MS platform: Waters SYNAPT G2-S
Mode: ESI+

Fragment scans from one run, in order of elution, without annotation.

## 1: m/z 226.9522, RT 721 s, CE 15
[134.094,100],[143.077,31],
[146.076,44],[154.064,30],
[163.095,33],[183.089,36],
[186.104,44],[186.132,61],
[199.113,72],[212.111,44]

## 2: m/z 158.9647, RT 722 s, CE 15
[118.051,41],[128.053,79],
[129.063,50],[136.023,100],
[143.076,79],[144.080,62],
[145.074,56],[146.074,41],
[146.086,76],[157.092,56]

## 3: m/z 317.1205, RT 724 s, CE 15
[172.109,20],[202.025,21],
[204.172,17],[219.127,36],
[241.079,22],[259.117,15],
[279.124,14],[301.190,17],
[303.145,14],[317.122,100]

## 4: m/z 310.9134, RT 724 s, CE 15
[120.091,58],[158.085,87],
[166.076,84],[166.090,66],
[184.111,71],[211.086,74],
[214.103,61],[226.070,71],
[240.103,66],[269.309,100]

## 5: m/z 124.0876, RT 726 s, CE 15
[101.867,76],[107.061,48],
[111.010,100],[119.045,62],
[120.849,69],[124.089,52]

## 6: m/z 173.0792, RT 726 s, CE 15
[115.056,26],[119.066,26],
[130.065,100],[132.084,26],
[135.065,28],[147.099,32],
[149.134,22],[152.829,21],
[154.884,21],[169.089,49]

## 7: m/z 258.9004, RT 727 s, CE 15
[118.053,73],[146.094,47],
[170.105,58],[176.050,60],
[202.143,58],[217.173,100],
[218.132,58],[219.174,62],
[232.153,49],[251.972,100]

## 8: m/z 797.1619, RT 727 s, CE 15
[156.045,53],[272.981,61],
[353.215,55],[364.839,55],
[374.132,71],[375.010,86],
[495.446,82],[516.594,100],
[635.770,61],[793.296,80]

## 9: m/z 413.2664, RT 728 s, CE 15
[158.105,62],[166.956,93],
[169.024,100],[194.104,60],
[213.025,42],[277.184,51],
[324.065,51],[328.081,49],
[340.290,40],[380.890,51]

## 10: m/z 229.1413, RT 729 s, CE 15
[120.962,54],[122.970,51],
[158.983,100],[160.113,66],
[168.193,56],[178.143,51],
[184.087,46],[206.181,50],
[208.162,50],[209.173,56]

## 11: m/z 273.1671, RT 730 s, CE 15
[111.077,53],[121.075,79],
[134.096,70],[136.106,62],
[146.073,51],[147.107,66],
[170.841,62],[173.080,55],
[179.148,53],[202.109,100]

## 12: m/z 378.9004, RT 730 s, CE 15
[106.954,39],[165.036,31],
[169.060,38],[175.033,25],
[194.996,36],[235.086,100],
[309.316,67],[350.754,44],
[352.077,46],[362.747,25]

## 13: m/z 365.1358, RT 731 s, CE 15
[207.158,20],[268.267,14],
[299.131,14],[325.178,17],
[353.026,14],[357.107,21],
[365.134,100]

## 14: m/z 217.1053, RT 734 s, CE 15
[111.150,57],[113.084,48],
[124.993,59],[127.112,100],
[134.075,56],[148.114,55],
[152.003,55],[197.094,85],
[206.920,81],[217.105,45]

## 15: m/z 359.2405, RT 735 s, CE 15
[111.926,5],[119.089,5],
[177.113,7],[185.114,4],
[238.246,15],[257.079,4],
[274.294,6],[333.748,8],
[340.356,7],[359.241,100]

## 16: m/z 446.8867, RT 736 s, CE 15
[108.947,100],[128.955,48],
[174.937,73],[181.060,67],
[220.039,67],[237.011,55],
[243.000,64],[250.186,48],
[351.802,73],[409.690,73]

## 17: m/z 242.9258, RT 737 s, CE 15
[107.049,66],[111.908,66],
[136.179,66],[159.049,81],
[166.947,100],[181.874,100],
[192.977,72],[203.120,77],
[213.879,79],[214.085,66]

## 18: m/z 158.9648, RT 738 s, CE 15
[115.056,50],[116.060,57],
[131.069,97],[142.065,50],
[145.084,100],[147.083,76],
[157.092,93]

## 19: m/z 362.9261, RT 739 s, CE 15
[133.088,44],[158.963,40],
[165.013,47],[174.066,44],
[181.090,53],[193.074,62],
[200.141,69],[280.729,100],
[292.189,42],[304.137,51]

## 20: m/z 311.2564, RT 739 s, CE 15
[124.087,100],[147.106,69],
[150.884,62],[159.103,49],
[187.087,51],[202.114,46],
[242.126,54],[251.126,72],
[268.262,46],[269.114,59]

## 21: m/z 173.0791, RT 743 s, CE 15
[130.968,42],[132.079,49],
[135.059,76],[135.091,100],
[147.091,73],[158.085,70],
[158.093,42],[159.104,76],
[160.093,87],[160.114,40]

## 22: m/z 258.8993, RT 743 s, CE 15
[119.062,65],[133.074,37],
[134.096,53],[154.971,72],
[176.117,47],[179.119,100],
[187.110,32],[230.075,30],
[245.126,35],[247.115,37]

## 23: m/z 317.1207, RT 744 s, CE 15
[129.979,60],[132.983,65],
[144.064,70],[149.110,60],
[166.064,53],[167.087,44],
[200.112,58],[282.282,100],
[303.140,44],[306.961,53]

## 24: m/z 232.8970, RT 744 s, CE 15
[117.062,80],[134.096,54],
[143.073,49],[148.074,43],
[149.082,43],[153.078,48],
[174.131,100],[175.074,69],
[188.806,51],[190.124,49]

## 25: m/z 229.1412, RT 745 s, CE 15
[114.926,60],[132.011,67],
[132.950,67],[146.084,80],
[152.130,75],[163.998,71],
[170.098,100],[190.114,83],
[203.214,77],[213.169,90]

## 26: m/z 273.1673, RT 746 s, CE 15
[110.098,19],[179.879,12],
[197.111,16],[198.131,12],
[201.115,29],[214.156,29],
[215.120,32],[217.135,21],
[253.779,12],[273.165,100]

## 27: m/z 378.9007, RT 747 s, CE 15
[113.097,33],[174.056,21],
[183.908,26],[188.069,21],
[191.029,100],[236.090,28],
[238.158,30],[239.091,41],
[361.174,22],[374.109,50]

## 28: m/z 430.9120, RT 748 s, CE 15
[111.991,100],[158.963,53],
[217.105,40],[228.027,53],
[235.953,47],[241.101,69],
[248.758,58],[311.290,71],
[312.292,42],[313.124,47]

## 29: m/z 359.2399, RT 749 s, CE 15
[119.088,9],[164.931,5],
[194.194,7],[227.028,9],
[240.269,7],[255.162,9],
[279.131,17],[315.144,6],
[342.965,6],[359.242,100]

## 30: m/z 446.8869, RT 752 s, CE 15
[105.972,34],[106.952,100],
[158.032,34],[161.017,39],
[174.937,62],[184.892,62],
[184.982,97],[245.111,33],
[334.920,23],[394.283,23]

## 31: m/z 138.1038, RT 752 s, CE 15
[138.021,56],[138.064,35],
[138.103,100]

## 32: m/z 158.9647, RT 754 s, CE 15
[104.048,25],[107.072,25],
[118.068,100],[144.079,33],
[147.104,32]

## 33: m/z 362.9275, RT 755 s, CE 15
[128.061,51],[150.104,45],
[161.016,22],[162.053,61],
[226.105,27],[226.950,30],
[230.164,40],[241.894,30],
[247.038,28],[329.352,100]

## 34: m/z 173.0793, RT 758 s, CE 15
[117.059,51],[121.026,40],
[121.077,61],[129.072,93],
[130.065,65],[147.093,51],
[155.860,40],[157.042,51],
[159.096,78],[159.103,100]

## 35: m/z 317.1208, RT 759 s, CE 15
[131.826,61],[184.160,72],
[189.952,100],[190.092,61],
[213.115,47],[232.983,97],
[248.311,58],[256.157,58],
[258.157,94],[277.062,61]

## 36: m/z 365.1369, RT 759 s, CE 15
[143.053,100],[195.065,79],
[256.125,75],[282.753,62]

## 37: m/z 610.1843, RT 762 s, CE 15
[147.067,39],[221.086,78],
[222.085,19],[266.998,100],
[267.999,23],[281.052,91],
[355.070,99],[356.072,28],
[357.069,37],[400.984,24]

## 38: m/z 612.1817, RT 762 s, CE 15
[147.069,28],[221.085,51],
[267.001,48],[267.999,42],
[268.996,55],[281.051,68],
[282.047,30],[355.071,46],
[356.072,83],[357.069,100]

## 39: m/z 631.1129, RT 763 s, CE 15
[122.927,13],[128.955,9],
[224.029,6],[226.951,16],
[242.920,7],[503.780,7],
[523.155,8],[592.445,9],
[631.109,100],[631.119,60]

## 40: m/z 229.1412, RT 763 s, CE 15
[106.066,56],[118.067,78],
[120.144,49],[130.032,78],
[158.099,60],[162.104,100],
[174.105,62],[174.131,51],
[214.121,53],[229.144,69]

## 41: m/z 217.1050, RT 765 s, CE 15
[115.089,54],[116.021,100],
[119.064,56],[151.008,60],
[163.136,58],[171.110,54],
[174.059,77],[174.105,58],
[176.209,71],[205.260,62]

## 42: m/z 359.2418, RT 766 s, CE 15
[192.967,6],[224.028,7],
[245.156,6],[251.191,7],
[301.024,6],[305.962,8],
[315.104,5],[317.344,6],
[326.964,7],[359.241,100]

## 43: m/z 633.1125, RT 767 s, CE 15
[145.022,32],[158.964,61],
[269.243,35],[294.043,45],
[362.926,40],[437.406,35],
[468.530,25],[504.823,32],
[567.168,53],[633.110,100]

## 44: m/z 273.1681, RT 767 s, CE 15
[107.062,14],[133.101,12],
[149.090,9],[169.991,12],
[172.118,20],[176.110,18],
[188.141,10],[214.130,13],
[224.123,10],[273.167,100]

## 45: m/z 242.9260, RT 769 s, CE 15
[145.081,96],[152.899,77],
[164.901,78],[175.848,91],
[182.061,87],[182.093,75],
[184.891,98],[186.796,100],
[213.121,84],[240.735,78]

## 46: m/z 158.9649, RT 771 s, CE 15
[115.051,35],[117.057,39],
[118.056,33],[121.078,76],
[122.071,36],[122.098,60],
[133.076,56],[143.064,21],
[143.076,100],[144.082,54]

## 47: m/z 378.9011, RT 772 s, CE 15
[133.076,40],[145.102,64],
[152.077,56],[184.891,68],
[215.114,38],[295.187,78],
[308.156,32],[324.962,100],
[340.359,32],[364.168,32]

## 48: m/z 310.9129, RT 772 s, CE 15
[121.078,100],[137.923,45],
[146.101,45],[147.092,45],
[174.050,45],[193.061,75],
[225.125,52],[268.304,65],
[270.200,77],[296.078,48]

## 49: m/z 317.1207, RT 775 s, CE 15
[152.807,77],[157.087,40],
[214.196,100],[231.286,50],
[245.169,45],[261.129,52],
[274.218,88],[278.143,45],
[309.741,45],[317.122,52]

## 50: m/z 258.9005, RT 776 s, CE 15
[118.064,55],[133.053,50],
[147.098,48],[160.088,48],
[161.112,100],[202.159,72],
[205.175,83],[218.017,50],
[242.116,48],[256.866,48]

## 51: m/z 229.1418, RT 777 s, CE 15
[127.033,70],[174.129,100],
[176.870,92],[188.053,87],
[189.117,65],[190.952,70],
[192.940,85],[199.060,65],
[217.934,63],[229.141,63]

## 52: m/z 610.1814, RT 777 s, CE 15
[164.805,19],[221.083,52],
[266.999,68],[268.000,28],
[281.054,42],[355.071,100],
[400.987,36],[416.034,27],
[429.028,24],[493.704,23]

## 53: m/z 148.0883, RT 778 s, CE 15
[105.951,55],[107.075,40],
[109.074,98],[110.081,32],
[123.092,100],[135.027,36]

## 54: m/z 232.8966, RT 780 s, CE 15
[104.053,29],[137.085,100],
[160.089,35],[160.096,29],
[174.129,69],[178.075,44],
[194.106,25],[202.171,27],
[213.974,38],[220.115,29]

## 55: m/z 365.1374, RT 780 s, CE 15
[142.055,57],[185.040,100],
[185.087,47],[196.111,42],
[210.051,40],[210.107,60],
[290.154,60],[290.718,96],
[302.185,53],[325.162,55]

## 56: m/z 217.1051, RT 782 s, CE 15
[101.950,63],[107.106,86],
[119.002,73],[123.096,73],
[124.088,67],[136.089,67],
[142.132,92],[183.227,94],
[186.092,100],[210.161,65]

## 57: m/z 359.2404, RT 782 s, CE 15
[159.104,4],[161.153,4],
[180.150,6],[279.123,7],
[313.203,7],[315.140,5],
[317.228,7],[324.178,4],
[340.774,7],[359.241,100]

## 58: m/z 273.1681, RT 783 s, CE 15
[142.051,20],[164.946,23],
[170.188,20],[182.098,33],
[189.150,46],[228.156,23],
[236.095,18],[244.151,18],
[273.168,100]

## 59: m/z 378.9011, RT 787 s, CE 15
[106.950,89],[167.084,100],
[200.141,84],[212.114,81],
[239.129,65],[256.116,51],
[264.281,81],[292.186,70],
[294.164,59],[361.287,49]

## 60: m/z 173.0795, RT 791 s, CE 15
[103.055,95],[119.071,52],
[121.084,52],[131.088,70],
[143.077,100],[144.082,47],
[144.143,48],[158.099,64],
[160.062,48],[160.103,66]

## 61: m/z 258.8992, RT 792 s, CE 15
[133.064,100],[141.814,66],
[155.058,59],[162.106,70],
[179.062,66],[182.104,57],
[198.124,55],[203.114,55],
[209.041,73],[230.075,73]

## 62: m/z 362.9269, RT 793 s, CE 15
[108.962,55],[173.922,84],
[180.030,56],[205.926,73],
[240.777,100],[244.913,71],
[256.265,55],[285.961,61],
[341.008,91],[344.667,56]

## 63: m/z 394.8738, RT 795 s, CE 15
[121.968,67],[148.086,86],
[189.112,86],[213.115,100],
[271.166,73],[279.126,92],
[295.168,59],[304.230,73],
[309.955,55],[357.111,80]

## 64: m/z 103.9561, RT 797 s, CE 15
[100.085,52],[100.131,55],
[102.099,100]

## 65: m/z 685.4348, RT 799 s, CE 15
[207.033,9],[221.086,8],
[267.000,8],[341.017,8],
[342.018,15],[343.017,8],
[355.071,6],[429.081,5],
[431.086,6],[685.436,100]

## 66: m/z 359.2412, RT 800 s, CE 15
[107.058,4],[197.098,3],
[219.100,3],[249.114,4],
[279.202,2],[302.142,3],
[304.050,4],[327.961,5],
[339.839,3],[359.238,100]

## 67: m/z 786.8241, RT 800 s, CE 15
[106.950,22],[106.954,44],
[158.966,34],[174.939,36],
[184.077,18],[226.952,73],
[242.927,100],[378.901,44],
[430.916,29],[446.891,39]

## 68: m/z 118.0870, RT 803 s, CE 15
[103.031,83],[118.084,100]

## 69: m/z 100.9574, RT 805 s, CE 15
[100.986,100]

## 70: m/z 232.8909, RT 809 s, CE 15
[104.962,53],[126.911,35],
[132.905,100],[134.896,46],
[134.901,33],[152.934,35],
[154.894,38],[168.076,35],
[175.923,32],[194.956,31]

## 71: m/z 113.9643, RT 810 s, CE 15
[102.417,49],[102.526,43],
[104.455,34],[106.787,43],
[107.033,100],[107.930,40],
[108.362,64]

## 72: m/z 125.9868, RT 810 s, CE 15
[100.112,100],[105.533,100]

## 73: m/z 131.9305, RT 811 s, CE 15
[124.965,100]

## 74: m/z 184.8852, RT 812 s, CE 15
[101.950,90],[101.962,31],
[103.974,30],[105.946,71],
[106.072,29],[142.075,42],
[143.915,28],[143.920,100],
[143.949,31],[144.901,58]

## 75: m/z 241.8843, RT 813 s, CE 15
[141.923,85],[161.983,58],
[162.148,98],[162.944,98],
[162.978,100],[196.853,58],
[204.827,73],[204.906,67],
[225.043,67],[236.235,65]

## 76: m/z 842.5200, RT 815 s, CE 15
[400.940,27],[469.015,22],
[481.672,26],[496.136,23],
[548.133,100],[658.871,20],
[674.479,24],[703.625,46],
[716.928,26],[766.011,22]

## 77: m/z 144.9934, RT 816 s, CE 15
[103.953,75],[132.232,100],
[134.261,79]

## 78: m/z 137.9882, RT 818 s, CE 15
[100.216,43],[102.057,50],
[105.831,45],[108.804,65],
[119.869,50],[120.437,38],
[123.225,55],[124.122,100],
[127.390,45]

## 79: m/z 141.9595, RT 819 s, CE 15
[104.439,44],[108.521,100],
[108.677,53],[128.068,27]

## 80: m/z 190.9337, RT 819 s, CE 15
[104.959,58],[105.965,100],
[107.049,76],[109.959,58],
[116.051,100],[118.079,50],
[133.927,53],[135.042,89],
[150.917,42],[152.055,42]

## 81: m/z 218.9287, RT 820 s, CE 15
[100.961,39],[114.938,95],
[118.923,100],[132.904,44],
[134.938,45],[136.933,89],
[146.075,37],[175.037,38],
[203.085,31],[209.875,43]

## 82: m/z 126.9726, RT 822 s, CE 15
[105.277,70],[108.602,54],
[122.255,100]

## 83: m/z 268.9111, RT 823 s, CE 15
[109.898,40],[113.966,73],
[128.876,36],[132.904,100],
[132.909,43],[150.915,42],
[153.191,42],[166.933,89],
[175.868,57],[195.227,34]

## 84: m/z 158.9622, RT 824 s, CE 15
[136.508,100]

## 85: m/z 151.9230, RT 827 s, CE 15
[113.964,100],[114.112,39],
[114.968,33],[133.050,41]

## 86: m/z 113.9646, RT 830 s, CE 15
[106.604,100],[108.065,62]

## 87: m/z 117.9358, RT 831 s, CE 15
[113.967,100]

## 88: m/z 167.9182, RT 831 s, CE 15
[110.962,33],[112.956,44],
[113.965,100],[126.014,36],
[130.964,42],[130.968,23]

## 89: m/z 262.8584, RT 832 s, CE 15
[132.905,67],[133.911,42],
[133.916,21],[134.912,18],
[149.907,10],[150.917,16],
[151.922,100],[179.920,11],
[184.924,11],[232.828,8]

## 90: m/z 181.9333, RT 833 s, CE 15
[102.924,53],[103.006,40],
[113.985,100],[120.072,81],
[122.123,37],[124.895,70],
[137.017,70],[139.924,35],
[146.075,37],[147.922,35]

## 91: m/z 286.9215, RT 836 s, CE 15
[121.158,42],[128.873,54],
[145.872,36],[148.091,25],
[157.899,27],[170.866,29],
[209.874,100],[210.882,35],
[212.873,38],[217.874,26]

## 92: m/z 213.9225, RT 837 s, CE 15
[100.937,56],[101.941,79],
[102.942,42],[112.955,29],
[126.975,40],[130.942,38],
[133.912,37],[135.872,37],
[162.931,100],[209.876,65]

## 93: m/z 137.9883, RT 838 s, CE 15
[119.128,70],[122.007,100],
[127.021,97],[132.976,94]

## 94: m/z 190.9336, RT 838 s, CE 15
[107.050,30],[111.872,39],
[132.904,100],[132.941,35],
[135.042,96],[151.949,33]

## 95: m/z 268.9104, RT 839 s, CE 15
[128.873,45],[132.903,100],
[148.923,51],[149.907,41],
[150.912,68],[166.931,42],
[184.942,38],[185.885,49],
[189.948,38],[192.914,45]

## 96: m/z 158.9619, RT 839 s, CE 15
[112.958,39],[117.936,33],
[126.128,63],[133.068,100],
[142.054,48],[145.065,57],
[156.050,72]

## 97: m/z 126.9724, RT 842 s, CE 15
[114.486,100]

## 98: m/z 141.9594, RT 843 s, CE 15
[100.956,43],[102.011,50],
[115.055,100]

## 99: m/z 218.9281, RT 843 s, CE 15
[118.916,62],[118.922,71],
[129.903,34],[132.901,50],
[133.912,100],[136.932,48],
[179.850,40],[201.046,34],
[209.873,50],[213.795,42]

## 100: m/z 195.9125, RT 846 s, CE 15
[109.103,71],[133.915,57],
[136.928,54],[138.966,100],
[141.122,71],[160.103,93],
[178.992,57],[180.135,55],
[185.046,98],[188.039,74]

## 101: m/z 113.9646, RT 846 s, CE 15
[101.912,100]

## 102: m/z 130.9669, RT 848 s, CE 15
[116.892,100]

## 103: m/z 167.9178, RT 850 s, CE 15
[118.922,36],[144.914,46],
[145.599,87],[150.914,100]

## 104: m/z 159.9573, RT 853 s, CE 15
[104.923,82],[113.840,100],
[118.069,71],[121.862,50],
[141.908,90],[141.943,75],
[147.938,64]

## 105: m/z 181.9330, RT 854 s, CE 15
[114.963,42],[124.052,52],
[135.942,94],[140.084,100],
[140.920,76]

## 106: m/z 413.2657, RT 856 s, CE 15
[248.827,89],[249.837,55],
[274.857,100],[275.869,52],
[299.821,52],[308.289,52],
[311.843,94],[320.834,44],
[339.831,47],[413.264,64]

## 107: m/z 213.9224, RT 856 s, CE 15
[122.915,61],[132.901,52],
[133.913,100],[134.904,61],
[152.972,42],[160.855,72],
[167.920,67],[174.949,44],
[177.032,89],[208.893,72]

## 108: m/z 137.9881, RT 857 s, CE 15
[101.340,59],[113.712,100],
[124.292,38],[127.609,56],
[129.564,43]

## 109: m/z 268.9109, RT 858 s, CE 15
[102.865,100],[112.902,51],
[120.956,70],[132.903,81],
[132.930,44],[148.924,94],
[151.900,52],[166.933,36],
[174.902,60],[232.169,59]

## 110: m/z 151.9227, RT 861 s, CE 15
[104.144,100],[110.975,52],
[112.882,100],[132.176,85],
[133.929,52],[136.040,63]

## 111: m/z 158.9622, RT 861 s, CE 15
[100.929,58],[117.417,72],
[155.085,100]

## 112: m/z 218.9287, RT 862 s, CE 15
[118.923,45],[130.971,34],
[132.904,100],[133.909,24],
[136.930,48],[144.085,33],
[154.936,52],[203.083,29],
[214.828,42]

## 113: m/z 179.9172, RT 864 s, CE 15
[108.055,62],[124.052,100],
[163.657,65]

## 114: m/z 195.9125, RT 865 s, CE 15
[118.921,56],[120.953,100],
[128.917,53],[145.880,56],
[157.948,75],[165.080,84],
[165.874,59],[178.895,53],
[179.953,59],[180.019,59]

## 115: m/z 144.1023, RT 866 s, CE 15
[144.101,61],[144.108,100]

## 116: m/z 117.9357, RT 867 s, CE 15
[118.086,100]

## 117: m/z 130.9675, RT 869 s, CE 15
[105.850,23],[107.928,100],
[120.215,40],[123.791,24],
[129.084,58]

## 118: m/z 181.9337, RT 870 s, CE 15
[124.052,95],[170.847,100]
